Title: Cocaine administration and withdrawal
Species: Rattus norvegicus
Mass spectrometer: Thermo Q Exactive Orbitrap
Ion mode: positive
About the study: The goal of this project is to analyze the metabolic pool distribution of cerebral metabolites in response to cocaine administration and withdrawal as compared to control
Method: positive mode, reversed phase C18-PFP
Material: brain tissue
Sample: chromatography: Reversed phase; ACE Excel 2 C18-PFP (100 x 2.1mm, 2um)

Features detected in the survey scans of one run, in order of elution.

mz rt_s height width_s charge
146.2 31 8.9e5 4 -
154.8 31 1.5e5 4 -
119.1 32 1.8e5 3 -
166.8 32 7.1e5 3 -
138.3 32 3.1e5 3 -
166.1 32 1.8e5 4 -
234.1 32 1.4e5 4 -
246.8 32 1.3e5 3 -
123.0 33 8.4e6 3 1
150.9 33 4.3e6 3 1
218.8 33 1.4e6 3 -
136.9 33 7.0e5 4 -
220.9 33 4.2e5 3 1
219.9 33 3.9e5 3 -
164.9 33 3.6e5 4 -
178.8 33 2.7e5 3 -
232.8 33 1.6e5 3 -
89.3 33 1.5e5 4 -
149.0 33 1.4e5 4 -
163.0 33 1.4e5 5 -
105.1 33 1.3e6 3 1
139.0 33 4.7e5 4 -
103.3 33 4.2e5 3 -
133.0 33 3.9e5 3 1
234.7 33 2.0e5 3 1
121.1 34 1.3e5 3 -
147.2 34 3.5e6 2 1
185.1 36 2.0e5 3 -
578.7 36 1.3e5 2 1
510.7 36 1.3e5 2 -
168.9 37 6.4e5 3 -
191.0 37 4.9e5 3 -
107.1 37 4.5e5 3 -
207.1 37 2.9e5 3 1
274.9 37 2.3e5 2 -
342.8 37 1.8e5 2 1
290.9 37 1.6e5 2 -
326.8 37 1.5e5 3 -
358.9 37 1.4e5 2 -
494.7 37 1.3e5 3 1
